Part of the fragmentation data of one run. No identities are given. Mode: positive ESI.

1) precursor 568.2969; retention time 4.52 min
mz, relative abundance [%]
99.043, 100
127.023, 12
189.002, 10
201.051, 10
207.133, 10
255.135, 11
287.207, 10
296.128, 15
316.976, 10
317.102, 13
347.159, 13
347.198, 12
348.184, 11
369.193, 11
407.241, 12
417.148, 15
446.752, 11
458.185, 11
488.214, 11
493.228, 16
565.664, 11
568.296, 76

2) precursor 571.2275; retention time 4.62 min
mz, relative abundance [%]
105.069, 5
118.077, 4
131.085, 5
147.056, 5
159.118, 23
167.077, 4
171.082, 3
177.127, 8
187.113, 4
244.167, 5
305.015, 4
321.241, 4
323.174, 27
324.179, 10
341.078, 4
462.184, 3
479.259, 6
480.264, 5
534.161, 4
568.953, 3
569.294, 66
571.225, 100

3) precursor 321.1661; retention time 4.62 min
mz, relative abundance [%]
102.970, 6
145.102, 5
149.006, 5
215.064, 5
235.130, 4
236.969, 6
246.967, 5
270.137, 3
281.043, 5
282.088, 7
283.892, 9
302.219, 5
319.181, 3
321.161, 100

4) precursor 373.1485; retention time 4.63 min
mz, relative abundance [%]
130.996, 29
147.029, 31
147.048, 31
163.043, 33
163.095, 33
168.078, 26
191.175, 32
194.092, 36
219.012, 32
223.068, 28
292.132, 87
327.049, 26
332.103, 50
342.086, 76
343.080, 100
344.107, 35
353.212, 34
355.136, 37
359.073, 44
360.081, 27
371.115, 28
371.229, 35

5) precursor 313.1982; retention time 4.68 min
mz, relative abundance [%]
137.148, 7
149.067, 6
164.027, 6
168.915, 6
189.126, 8
190.128, 4
220.048, 7
239.232, 5
271.147, 6
277.177, 6
281.090, 6
287.164, 7
313.196, 100

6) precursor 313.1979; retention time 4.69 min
mz, relative abundance [%]
83.052, 7
131.046, 10
167.102, 7
168.049, 7
180.097, 9
183.103, 11
195.030, 8
220.050, 7
235.775, 4
240.959, 7
282.998, 9
313.198, 100

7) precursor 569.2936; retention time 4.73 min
mz, relative abundance [%]
88.998, 4
147.058, 4
159.038, 3
163.112, 3
223.041, 3
224.077, 5
274.129, 4
319.165, 3
323.176, 6
359.025, 3
378.156, 4
422.150, 5
447.692, 4
474.249, 3
489.736, 4
512.375, 4
526.522, 4
566.264, 4
566.366, 3
566.749, 3
567.268, 7
569.293, 100

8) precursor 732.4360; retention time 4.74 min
mz, relative abundance [%]
133.087, 10
192.067, 5
220.103, 5
283.178, 5
317.244, 7
376.179, 6
385.148, 5
388.151, 5
427.357, 5
449.351, 16
467.353, 32
468.351, 12
493.146, 5
567.279, 12
568.287, 6
572.185, 6
640.849, 7
651.389, 9
693.404, 9
729.333, 100
730.341, 41
732.426, 17

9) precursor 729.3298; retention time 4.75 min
mz, relative abundance [%]
85.025, 4
265.162, 5
274.185, 4
275.074, 4
292.189, 4
332.167, 4
347.071, 4
366.218, 5
366.288, 4
371.065, 4
383.686, 4
449.337, 4
467.356, 15
468.383, 4
541.252, 4
567.283, 18
568.278, 4
636.900, 4
649.906, 6
683.390, 4
727.343, 4
729.330, 100

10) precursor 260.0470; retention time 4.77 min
mz, relative abundance [%]
158.025, 10
158.205, 10
168.023, 8
186.021, 10
186.062, 8
192.008, 8
195.035, 30
206.997, 10
207.031, 10
208.038, 13
210.007, 18
223.063, 40
223.169, 11
224.060, 45
224.991, 12
225.042, 100
226.043, 88
227.034, 34
228.020, 9
230.982, 9
253.028, 9
260.045, 30

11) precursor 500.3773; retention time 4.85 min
mz, relative abundance [%]
95.088, 11
117.089, 73
118.095, 13
135.049, 16
175.130, 43
231.150, 13
233.174, 57
292.217, 11
401.947, 13
415.155, 11
416.738, 16
419.055, 15
434.236, 12
445.044, 14
457.002, 15
461.068, 19
462.311, 18
470.574, 15
475.091, 12
483.348, 100
484.358, 35
497.353, 13

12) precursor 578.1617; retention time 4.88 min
mz, relative abundance [%]
119.089, 7
143.085, 6
171.112, 8
218.033, 6
300.042, 6
308.034, 17
315.017, 6
341.088, 7
342.043, 6
351.258, 24
362.045, 8
371.062, 28
377.091, 6
378.798, 7
379.072, 9
383.068, 6
386.080, 25
387.021, 6
397.114, 6
435.056, 11
505.321, 6
578.163, 100

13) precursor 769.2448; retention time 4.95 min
mz, relative abundance [%]
365.060, 11
395.110, 100
396.111, 24
397.125, 14

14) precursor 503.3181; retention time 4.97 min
mz, relative abundance [%]
121.082, 5
127.040, 5
145.048, 4
158.120, 3
193.114, 4
199.125, 4
201.171, 5
250.172, 3
265.157, 5
271.145, 4
275.071, 4
301.180, 3
304.995, 4
357.715, 6
427.107, 5
446.184, 4
458.165, 5
472.196, 5
501.293, 9
501.330, 4
501.366, 5
503.320, 100

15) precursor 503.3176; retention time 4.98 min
mz, relative abundance [%]
103.054, 3
163.142, 3
187.103, 3
195.069, 2
203.175, 3
223.022, 3
232.134, 3
237.043, 3
259.939, 3
278.146, 4
283.023, 3
302.956, 3
306.116, 3
373.172, 4
380.732, 3
389.104, 3
399.217, 4
472.337, 3
500.394, 3
501.218, 4
501.295, 6
503.317, 100

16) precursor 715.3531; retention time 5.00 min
mz, relative abundance [%]
128.060, 2
159.113, 4
201.046, 3
263.073, 3
309.090, 3
331.098, 4
333.175, 3
349.203, 3
351.243, 5
352.253, 5
353.260, 4
395.118, 3
455.096, 3
493.151, 3
506.170, 3
553.295, 5
554.296, 4
554.337, 2
577.256, 3
712.331, 5
713.334, 6
715.353, 100

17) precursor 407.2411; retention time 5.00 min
mz, relative abundance [%]
177.090, 4
185.133, 3
223.028, 4
246.047, 3
277.219, 3
278.147, 4
296.974, 4
299.008, 4
315.042, 3
339.189, 5
353.076, 4
355.177, 4
357.166, 7
374.107, 6
375.216, 6
379.934, 4
385.138, 5
405.125, 5
405.169, 4
405.225, 33
405.290, 6
407.240, 100

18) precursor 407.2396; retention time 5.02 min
mz, relative abundance [%]
101.059, 7
133.074, 7
143.082, 6
195.140, 11
229.193, 8
231.794, 4
241.016, 6
241.106, 8
243.014, 9
248.067, 13
320.076, 7
332.990, 5
335.001, 6
337.170, 5
347.080, 5
364.211, 9
375.069, 11
393.119, 5
405.113, 5
405.222, 48
405.279, 6
407.240, 100

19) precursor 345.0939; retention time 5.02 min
mz, relative abundance [%]
154.021, 22
176.075, 15
177.109, 15
184.055, 20
199.012, 17
214.053, 16
249.155, 34
259.204, 14
262.067, 20
276.183, 15
283.044, 15
285.076, 34
302.070, 23
303.283, 26
312.062, 63
313.065, 37
330.073, 80
331.075, 22
334.170, 15
335.684, 18
343.114, 100
343.246, 17

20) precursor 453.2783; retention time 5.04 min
mz, relative abundance [%]
175.130, 11
176.137, 7
218.984, 8
235.105, 5
261.826, 11
265.151, 6
279.085, 7
281.096, 9
293.044, 8
295.009, 10
338.161, 8
343.089, 7
364.136, 7
379.073, 8
381.025, 13
386.022, 8
395.659, 8
398.121, 9
409.221, 7
417.137, 5
438.240, 9
453.281, 100

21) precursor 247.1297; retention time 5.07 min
mz, relative abundance [%]
209.044, 10
233.041, 15
247.132, 100

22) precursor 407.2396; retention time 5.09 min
mz, relative abundance [%]
81.069, 6
101.057, 5
121.102, 5
147.041, 12
169.046, 6
174.087, 5
197.114, 5
206.076, 5
226.036, 5
233.014, 6
289.068, 5
299.110, 5
318.062, 5
319.186, 5
342.106, 6
358.663, 6
363.140, 7
371.086, 6
375.058, 5
405.145, 8
405.229, 9
407.238, 100

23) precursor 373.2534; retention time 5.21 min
mz, relative abundance [%]
128.894, 12
155.110, 9
162.037, 13
212.103, 9
212.971, 10
215.140, 10
271.026, 12
271.065, 11
315.075, 18
325.072, 10
327.091, 11
329.104, 12
330.124, 10
343.085, 31
344.079, 13
345.062, 15
346.060, 18
357.101, 12
358.100, 15
359.081, 30
360.082, 51
373.256, 100

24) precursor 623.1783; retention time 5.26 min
mz, relative abundance [%]
312.050, 5
320.034, 6
329.042, 8
367.058, 5
373.093, 6
386.045, 4
392.069, 12
394.056, 8
400.077, 10
401.069, 95
403.136, 8
409.083, 25
410.089, 17
416.096, 18
425.118, 10
447.050, 6
593.140, 7
593.623, 5
594.132, 4
608.153, 6
615.672, 7
623.180, 100

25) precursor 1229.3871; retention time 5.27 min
mz, relative abundance [%]
395.073, 18
410.098, 7
425.120, 100
426.124, 20
827.253, 23
828.256, 10

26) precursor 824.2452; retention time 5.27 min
mz, relative abundance [%]
395.074, 17
396.076, 4
410.097, 8
425.120, 100
426.125, 14

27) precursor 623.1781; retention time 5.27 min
mz, relative abundance [%]
226.028, 12
306.049, 8
318.038, 8
326.072, 8
386.051, 11
387.100, 13
392.069, 13
392.119, 8
400.083, 26
401.074, 68
407.102, 16
409.091, 8
410.074, 16
416.091, 41
416.157, 11
425.119, 13
430.991, 8
436.663, 8
440.124, 12
477.231, 8
600.648, 10
623.177, 100

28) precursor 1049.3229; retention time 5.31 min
mz, relative abundance [%]
335.054, 5
365.099, 100
366.103, 16
707.210, 23
708.212, 7

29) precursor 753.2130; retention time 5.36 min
mz, relative abundance [%]
335.052, 5
349.197, 4
350.088, 5
355.084, 5
355.155, 5
365.099, 100
366.099, 25
367.112, 5
383.102, 4
384.188, 4
407.191, 5
411.105, 13
444.064, 4
751.443, 5

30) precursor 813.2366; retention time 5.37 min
mz, relative abundance [%]
221.077, 6
249.172, 4
365.097, 5
395.073, 13
396.072, 5
407.239, 9
410.100, 10
411.097, 10
425.121, 100
425.168, 8
426.120, 21
427.126, 10
698.258, 5
811.410, 5

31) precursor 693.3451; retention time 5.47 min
mz, relative abundance [%]
147.119, 16
193.124, 13
217.149, 6
218.995, 11
242.965, 6
271.081, 8
331.166, 7
340.083, 6
351.252, 8
357.098, 14
367.019, 7
373.124, 37
465.206, 7
474.295, 6
478.170, 11
495.279, 7
553.314, 8
570.133, 9
594.696, 8
685.396, 8
691.490, 10
693.344, 100

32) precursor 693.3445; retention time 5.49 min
mz, relative abundance [%]
85.028, 8
105.010, 8
136.119, 6
241.084, 7
248.116, 6
256.022, 6
285.110, 9
307.157, 7
307.208, 10
319.140, 7
323.008, 7
327.103, 6
343.083, 6
371.162, 6
409.308, 8
425.131, 9
455.126, 7
465.219, 19
469.210, 16
533.826, 8
537.217, 12
693.345, 100

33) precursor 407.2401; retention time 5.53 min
mz, relative abundance [%]
131.057, 12
143.081, 11
145.122, 8
147.110, 9
197.066, 11
213.148, 8
249.016, 13
255.042, 14
269.104, 7
269.177, 8
281.070, 9
286.057, 9
295.143, 9
315.040, 10
316.257, 8
344.160, 12
349.152, 12
367.102, 14
389.188, 8
393.172, 8
405.239, 8
407.240, 100

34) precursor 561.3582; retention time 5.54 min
mz, relative abundance [%]
97.067, 7
99.041, 5
101.096, 7
121.063, 6
160.068, 6
190.922, 5
222.907, 4
234.159, 5
276.893, 5
338.088, 6
346.030, 6
375.215, 5
408.283, 5
409.291, 7
475.664, 6
490.693, 6
509.239, 5
549.026, 6
558.377, 4
558.415, 12
559.343, 9
561.357, 100

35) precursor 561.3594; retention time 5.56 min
mz, relative abundance [%]
133.100, 5
134.101, 7
176.986, 4
233.118, 4
245.082, 5
261.034, 5
267.151, 5
299.115, 4
311.204, 4
312.029, 4
364.030, 4
406.967, 3
409.121, 4
455.131, 4
456.548, 6
459.993, 4
469.034, 4
507.287, 4
509.285, 4
558.233, 5
559.308, 4
561.358, 100

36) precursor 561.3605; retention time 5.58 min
mz, relative abundance [%]
115.082, 9
137.094, 9
145.061, 6
173.077, 6
175.139, 6
249.190, 8
256.087, 8
301.170, 6
309.113, 14
338.105, 6
360.904, 7
365.052, 13
413.220, 7
474.962, 7
481.121, 8
504.615, 8
505.083, 8
516.455, 9
533.024, 6
545.214, 9
558.401, 6
561.366, 100

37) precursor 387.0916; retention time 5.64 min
mz, relative abundance [%]
171.089, 54
202.985, 48
288.054, 50
298.048, 50
299.090, 50
313.075, 100
313.127, 76
331.091, 41
331.148, 65
341.065, 43
344.107, 44
345.029, 46
356.089, 74
357.084, 44
359.088, 41
359.120, 50
370.034, 72
371.113, 52
374.094, 44
375.104, 46
376.026, 59
387.096, 91

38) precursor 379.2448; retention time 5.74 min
mz, relative abundance [%]
109.099, 4
161.122, 4
211.064, 3
219.136, 4
229.071, 3
237.048, 4
245.067, 6
285.068, 4
299.150, 4
303.953, 5
307.191, 3
315.063, 6
371.669, 3
377.227, 14
379.245, 100

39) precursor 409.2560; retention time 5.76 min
mz, relative abundance [%]
93.051, 3
183.136, 3
234.882, 4
240.186, 3
283.130, 5
290.013, 3
295.152, 4
315.114, 3
317.197, 4
320.789, 4
337.197, 3
344.898, 4
347.175, 2
355.171, 3
367.082, 2
367.175, 4
406.717, 4
407.730, 3
409.254, 100

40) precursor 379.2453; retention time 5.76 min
mz, relative abundance [%]
135.116, 6
151.152, 7
197.059, 7
227.108, 9
295.105, 7
305.125, 7
319.109, 6
331.188, 5
338.863, 8
341.011, 6
366.069, 9
367.178, 4
375.102, 10
377.114, 8
377.181, 4
377.231, 12
379.246, 100

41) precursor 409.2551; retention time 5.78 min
mz, relative abundance [%]
82.943, 5
135.072, 7
157.097, 6
191.104, 5
222.075, 7
259.205, 7
282.182, 7
288.891, 11
308.169, 5
319.031, 5
331.151, 5
357.024, 6
357.153, 5
364.121, 5
364.175, 7
367.129, 8
368.168, 5
371.226, 5
374.074, 7
391.685, 8
405.695, 6
409.257, 100

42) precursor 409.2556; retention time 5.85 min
mz, relative abundance [%]
101.099, 11
160.119, 6
177.056, 5
214.038, 7
224.075, 6
229.074, 4
243.069, 6
247.095, 4
261.071, 8
280.921, 5
285.953, 5
303.104, 6
323.948, 6
325.181, 10
334.989, 7
369.158, 5
391.242, 6
391.301, 4
392.372, 9
407.197, 5
407.745, 7
409.256, 100

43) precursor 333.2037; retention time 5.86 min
mz, relative abundance [%]
85.030, 6
137.060, 13
149.063, 20
193.049, 6
195.015, 9
226.909, 8
247.207, 6
257.970, 11
268.984, 6
275.167, 9
291.192, 4
314.954, 12
331.204, 7
333.200, 100

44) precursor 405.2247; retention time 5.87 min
mz, relative abundance [%]
101.097, 8
121.064, 8
131.007, 13
163.041, 9
188.995, 13
230.142, 10
267.068, 8
269.175, 8
271.063, 9
279.031, 12
283.059, 9
287.119, 10
289.092, 10
303.055, 12
331.217, 10
343.081, 11
347.167, 9
360.688, 9
369.171, 9
385.196, 9
403.132, 19
405.223, 100

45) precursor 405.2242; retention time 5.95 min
mz, relative abundance [%]
101.094, 2
165.055, 2
177.172, 2
217.040, 2
217.096, 3
243.168, 2
273.089, 3
285.096, 2
287.072, 2
332.055, 7
347.067, 3
357.057, 5
367.146, 2
373.083, 4
374.103, 2
375.073, 13
376.089, 3
389.090, 2
401.303, 3
403.138, 4
403.398, 3
405.226, 100

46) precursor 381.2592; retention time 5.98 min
mz, relative abundance [%]
85.025, 5
195.143, 4
222.005, 4
237.094, 3
255.091, 4
297.170, 6
314.924, 7
315.037, 6
321.257, 5
327.131, 4
334.082, 6
339.191, 7
340.222, 10
346.196, 4
365.229, 5
379.169, 6
379.231, 4
379.290, 4
381.261, 100

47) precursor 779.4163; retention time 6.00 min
mz, relative abundance [%]
81.070, 5
139.047, 4
211.134, 8
241.102, 5
243.940, 4
260.208, 5
285.171, 6
287.240, 6
387.904, 5
390.909, 4
391.251, 5
395.111, 4
405.215, 5
469.206, 7
499.241, 5
511.947, 4
529.334, 5
551.300, 11
617.299, 4
691.417, 4
777.414, 7
779.418, 100

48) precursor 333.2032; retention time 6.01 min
mz, relative abundance [%]
91.051, 6
121.028, 11
123.120, 7
149.054, 6
212.983, 14
231.022, 6
251.162, 13
253.196, 9
277.000, 10
282.082, 15
287.113, 7
294.102, 5
299.957, 9
302.072, 11
331.193, 27
333.201, 100

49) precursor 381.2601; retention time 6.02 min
mz, relative abundance [%]
99.044, 6
228.968, 5
306.046, 7
309.061, 4
335.174, 7
337.918, 6
379.246, 32
381.262, 100

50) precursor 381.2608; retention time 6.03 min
mz, relative abundance [%]
159.066, 7
203.105, 4
237.143, 7
245.065, 8
295.071, 11
303.102, 12
331.083, 6
338.040, 10
339.234, 5
341.064, 5
356.091, 8
359.094, 14
379.130, 6
379.244, 35
381.263, 100

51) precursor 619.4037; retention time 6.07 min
mz, relative abundance [%]
119.092, 6
161.096, 11
175.124, 11
213.127, 7
247.997, 7
273.191, 12
338.009, 7
340.076, 11
342.036, 7
387.165, 10
417.058, 7
453.322, 7
461.294, 11
463.081, 7
464.132, 7
498.133, 7
513.124, 8
542.064, 7
573.168, 7
598.187, 10
601.169, 8
619.411, 100

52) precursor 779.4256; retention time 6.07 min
mz, relative abundance [%]
79.055, 6
99.042, 5
107.086, 6
141.066, 5
151.012, 6
186.933, 5
205.066, 6
305.135, 6
314.107, 7
389.085, 6
391.198, 5
391.245, 6
393.234, 11
394.247, 11
433.096, 6
469.207, 12
526.802, 6
536.276, 6
543.376, 9
615.387, 6
776.385, 6
779.423, 100

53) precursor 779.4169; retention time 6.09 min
mz, relative abundance [%]
133.069, 10
164.037, 12
174.137, 11
243.061, 13
252.151, 11
286.190, 15
301.246, 11
363.189, 11
394.246, 12
437.166, 18
437.193, 13
447.304, 11
451.195, 11
551.291, 12
561.375, 20
587.944, 11
618.637, 13
775.398, 12
777.302, 11
777.391, 11
777.443, 22
779.419, 100

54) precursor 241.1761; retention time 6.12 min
mz, relative abundance [%]
81.030, 100
110.071, 11
122.104, 8
139.068, 30
142.061, 18
183.133, 14
204.945, 5
211.961, 13

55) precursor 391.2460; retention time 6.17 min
mz, relative abundance [%]
131.047, 4
165.057, 4
197.002, 4
198.061, 4
201.073, 4
211.061, 3
216.913, 3
243.146, 4
297.021, 3
313.080, 5
331.086, 5
341.063, 10
347.205, 4
349.003, 4
356.096, 9
359.074, 23
360.094, 5
382.204, 4
389.088, 4
389.122, 61
389.256, 4
391.246, 100

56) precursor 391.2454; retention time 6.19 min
mz, relative abundance [%]
146.051, 5
180.953, 3
185.064, 3
204.994, 4
205.089, 3
216.994, 3
219.039, 4
219.100, 3
257.027, 4
293.190, 3
301.074, 5
313.067, 3
323.969, 4
340.972, 4
341.064, 5
343.032, 5
355.162, 4
356.085, 9
359.074, 26
374.098, 7
389.120, 27
391.246, 100

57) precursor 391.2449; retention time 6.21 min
mz, relative abundance [%]
137.095, 10
150.999, 9
151.109, 16
196.994, 12
215.183, 13
269.165, 11
270.035, 11
296.129, 9
298.049, 16
314.067, 11
327.267, 11
329.067, 19
331.074, 14
341.055, 12
341.127, 9
342.059, 16
349.669, 14
356.095, 14
359.073, 33
374.086, 14
389.120, 100
391.243, 63

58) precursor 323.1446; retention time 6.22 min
mz, relative abundance [%]
81.034, 6
83.046, 4
152.150, 6
177.051, 7
196.946, 5
251.114, 5
290.141, 12
297.100, 8
317.053, 6
321.154, 6
323.144, 100

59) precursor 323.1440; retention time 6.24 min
mz, relative abundance [%]
147.051, 12
167.001, 6
177.060, 13
244.144, 11
246.993, 9
303.140, 6
307.250, 9
321.146, 5
321.171, 7
323.147, 100

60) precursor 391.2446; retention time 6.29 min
mz, relative abundance [%]
183.113, 6
219.099, 4
255.060, 4
266.127, 5
274.039, 4
275.024, 4
283.075, 4
285.113, 5
315.089, 4
330.117, 5
331.082, 6
341.057, 10
343.083, 6
345.052, 4
351.213, 4
355.943, 4
356.086, 11
359.073, 7
373.098, 5
381.189, 6
389.123, 29
391.242, 100

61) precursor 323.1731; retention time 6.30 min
mz, relative abundance [%]
121.046, 9
147.057, 100
148.049, 6
149.012, 6
161.127, 6
219.015, 5
238.104, 6
246.906, 7
257.093, 7

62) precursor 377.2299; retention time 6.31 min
mz, relative abundance [%]
154.936, 5
162.029, 5
189.163, 6
201.147, 4
240.061, 7
243.176, 5
247.963, 6
251.169, 5
255.981, 6
263.000, 4
278.969, 5
298.048, 5
301.110, 6
302.043, 4
323.104, 4
327.051, 4
331.218, 5
342.072, 5
375.066, 5
375.110, 9
375.214, 12
377.228, 100

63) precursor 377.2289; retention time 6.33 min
mz, relative abundance [%]
81.071, 7
147.136, 9
172.998, 6
173.117, 3
241.032, 4
258.108, 4
273.012, 5
312.920, 6
321.994, 3
322.984, 8
327.038, 4
328.178, 5
329.394, 4
333.163, 4
337.189, 8
339.187, 3
358.135, 5
360.071, 5
360.210, 6
375.107, 6
375.219, 8
377.227, 100

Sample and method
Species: Citrus sinensis
Mass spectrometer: maXis 4G
Extract: ethanol (100%)
Material: leaf
Study: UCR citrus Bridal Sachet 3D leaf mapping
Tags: citrus, orange, HLB, greening, leaf
